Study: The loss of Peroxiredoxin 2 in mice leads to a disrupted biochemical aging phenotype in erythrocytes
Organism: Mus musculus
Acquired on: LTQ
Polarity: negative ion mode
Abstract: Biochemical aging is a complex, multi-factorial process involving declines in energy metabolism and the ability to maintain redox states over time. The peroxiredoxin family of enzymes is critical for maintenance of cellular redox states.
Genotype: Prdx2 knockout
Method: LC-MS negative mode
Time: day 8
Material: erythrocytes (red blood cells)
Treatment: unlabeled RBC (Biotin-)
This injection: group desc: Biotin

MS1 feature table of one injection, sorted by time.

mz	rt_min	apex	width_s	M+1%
399.2	5.96	1.2e4	4	-
274.6	5.96	6.8e3	4	-
262.3	5.96	5.4e3	18	-
680.9	5.96	3.6e3	3	-
379.2	5.96	3.3e3	3	-
578.3	5.96	2.8e3	2	-
206.3	5.97	8.1e3	9	-
808.1	5.97	7.1e3	3	-
850.3	5.97	6.0e3	18	-
272.3	5.97	4.7e3	18	-
914.7	5.97	3.8e3	4	-
891.0	5.97	3.5e3	3	-
780.8	5.97	3.3e3	3	-
659.6	5.98	1.2e4	22	-
118.3	5.98	8.8e3	4	-
805.3	5.98	8.1e3	2	-
622.7	5.98	7.2e3	5	-
824.4	5.98	7.0e3	9	-
721.0	5.98	6.8e3	5	-
370.7	5.98	6.3e3	2	-
478.4	5.98	5.9e3	4	-
830.1	5.98	5.7e3	2	-
706.9	5.98	5.3e3	6	-
287.3	5.98	4.6e3	9	-
322.5	5.98	4.2e3	5	-
505.4	5.98	7.8e3	10	-
592.6	5.98	6.4e3	5	-
841.3	5.98	6.2e3	2	-
247.2	5.98	4.2e3	6	-
692.8	5.98	3.5e3	6	-
796.3	5.98	3.3e3	9	-
726.5	5.98	2.3e3	3	-
114.2	5.99	1.0e4	28	-
583.5	5.99	8.5e3	4	-
689.5	5.99	5.3e3	4	-
651.5	5.99	4.3e3	4	-
435.4	5.99	3.1e3	2	-
604.7	5.99	2.9e3	4	-
700.6	5.99	2.9e3	2	-
722.1	6.00	7.9e3	6	-
326.5	6.00	7.6e3	7	-
653.7	6.00	6.3e3	5	-
307.3	6.00	5.1e3	9	-
308.2	6.00	4.2e3	2	-
905.5	6.00	3.7e3	3	-
378.3	6.00	3.5e3	3	-
575.7	6.00	3.0e3	2	-
737.2	6.00	2.9e3	3	-
791.6	6.00	1.6e4	19	-
541.0	6.00	1.4e4	3	-
660.7	6.00	1.1e4	17	-
720.7	6.00	8.5e3	11	-
807.5	6.00	8.4e3	6	-
251.3	6.00	8.2e3	14	-
645.5	6.00	8.0e3	7	-
889.4	6.00	7.4e3	7	-
691.4	6.00	7.4e3	3	-
779.7	6.00	5.8e3	3	-
240.2	6.00	5.2e3	16	-
226.2	6.00	5.1e3	13	-
263.3	6.00	4.5e3	8	-
530.2	6.00	4.3e3	2	-
673.7	6.00	3.0e3	7	-
314.3	6.01	1.3e4	4	-
540.3	6.01	1.1e4	3	-
464.5	6.01	9.7e3	9	-
819.6	6.01	7.9e3	5	-
639.7	6.01	7.3e3	2	-
354.7	6.01	6.5e3	6	-
881.2	6.01	6.1e3	3	-
707.2	6.01	5.2e3	7	-
532.2	6.01	5.1e3	2	-
610.2	6.01	4.5e3	4	-
828.7	6.01	4.1e3	3	-
462.5	6.01	3.3e3	5	-
766.0	6.02	9.7e3	3	-
327.3	6.02	9.2e3	7	-
710.0	6.02	7.9e3	2	-
371.2	6.02	7.2e3	4	-
637.5	6.02	6.9e3	6	-
854.3	6.02	6.9e3	4	-
574.6	6.02	6.2e3	4	-
380.6	6.02	5.4e3	7	-
667.7	6.02	5.3e3	3	-
393.5	6.02	5.0e3	5	-
477.5	6.02	4.9e3	5	-
652.5	6.02	4.0e3	2	-
817.7	6.02	4.0e3	4	-
508.9	6.02	3.0e3	3	-
356.8	6.02	1.3e4	3	-
328.3	6.02	1.2e4	4	-
409.4	6.02	1.2e4	7	-
415.3	6.02	8.7e3	6	-
408.6	6.02	8.4e3	4	-
839.7	6.02	6.5e3	1	-
693.5	6.02	3.0e3	4	-
495.4	6.02	2.9e3	4	-
514.4	6.02	2.5e3	4	-
399.4	6.03	9.6e3	4	-
363.4	6.03	8.6e3	4	-
154.2	6.03	6.1e3	8	-
386.8	6.03	5.0e3	3	-
275.2	6.03	4.9e3	13	-
802.3	6.03	4.5e3	4	-
212.2	6.04	1.2e4	18	-
258.9	6.04	1.2e4	4	-
356.4	6.04	6.6e3	3	-
431.2	6.04	6.5e3	4	-
461.6	6.04	5.4e3	4	-
487.1	6.04	4.6e3	4	-
678.2	6.04	4.3e3	4	-
192.3	6.04	4.3e3	7	-
512.6	6.04	3.8e3	2	-
847.3	6.04	1.4e4	6	-
132.2	6.04	9.8e3	12	-
849.2	6.04	8.7e3	3	67
779.0	6.04	8.2e3	2	-
855.0	6.04	7.9e3	2	-
413.1	6.04	6.9e3	4	-
126.2	6.04	6.0e3	14	-
883.2	6.04	5.8e3	3	-
449.4	6.04	5.1e3	3	-
902.9	6.04	5.0e3	11	-
676.9	6.04	4.9e3	3	-
350.2	6.04	4.2e3	4	-
526.0	6.04	2.9e3	3	-
419.5	6.05	8.8e3	14	-
360.4	6.05	5.4e3	7	-
700.6	6.05	5.3e3	13	-
732.6	6.05	4.9e3	8	-
260.4	6.05	4.6e3	5	-
593.6	6.05	3.5e3	5	-
211.1	6.06	1.4e4	23	-
506.5	6.06	1.1e4	14	-
840.0	6.06	8.2e3	3	85
888.4	6.06	7.9e3	2	-
324.6	6.06	7.8e3	7	-
463.6	6.06	6.1e3	2	-
358.0	6.06	4.2e3	5	-
266.4	6.06	2.7e3	4	-
695.4	6.06	2.5e3	4	-
723.6	6.06	8.1e3	15	-
354.5	6.06	8.1e3	4	-
372.2	6.06	7.3e3	2	-
841.3	6.06	7.1e3	3	-
894.3	6.06	5.8e3	2	-
422.5	6.06	5.6e3	3	-
451.5	6.06	5.4e3	6	-
217.1	6.06	4.9e3	4	-
385.5	6.06	4.9e3	16	-
237.3	6.06	4.7e3	8	-
436.7	6.06	4.4e3	5	-
851.4	6.06	3.9e3	6	-
321.6	6.06	3.9e3	17	-
238.2	6.06	3.8e3	9	-
308.3	6.06	3.7e3	4	-
444.3	6.06	3.4e3	4	-
640.3	6.06	3.3e3	3	-
880.4	6.07	1.6e4	3	-
464.9	6.07	9.1e3	4	-
261.3	6.07	8.8e3	4	-
724.7	6.07	6.6e3	3	-
194.2	6.07	5.7e3	17	-
452.5	6.07	5.1e3	4	-
580.5	6.07	4.2e3	4	-
384.5	6.07	3.8e3	16	-
909.2	6.07	3.6e3	6	-
837.9	6.07	3.6e3	4	-
919.7	6.07	3.0e3	3	-
805.7	6.08	1.2e4	3	-
873.0	6.08	9.8e3	3	-
836.2	6.08	9.2e3	4	-
666.9	6.08	6.4e3	3	-
394.9	6.08	5.8e3	1	-
429.3	6.08	5.5e3	7	-
651.7	6.08	4.3e3	9	-
620.7	6.08	3.6e3	4	-
390.2	6.08	3.0e3	2	-
811.3	6.08	2.9e3	3	-
710.0	6.08	8.2e3	4	-
357.2	6.08	7.2e3	2	-
665.8	6.08	6.6e3	15	-
864.1	6.08	6.1e3	6	-
265.3	6.08	5.9e3	10	-
245.2	6.08	5.9e3	4	-
202.2	6.08	5.9e3	17	-
224.2	6.08	5.7e3	14	-
442.3	6.08	5.3e3	7	-
388.2	6.08	5.2e3	5	-
895.4	6.08	4.0e3	12	-
678.7	6.08	3.6e3	5	-
829.5	6.08	3.5e3	4	-
247.0	6.08	3.4e3	3	-
324.2	6.08	3.4e3	9	-
383.3	6.08	3.1e3	7	-
400.4	6.09	1.1e4	2	-
381.4	6.09	9.6e3	8	-
180.1	6.09	8.9e3	26	-
667.5	6.09	7.3e3	4	-
708.1	6.09	5.1e3	7	-
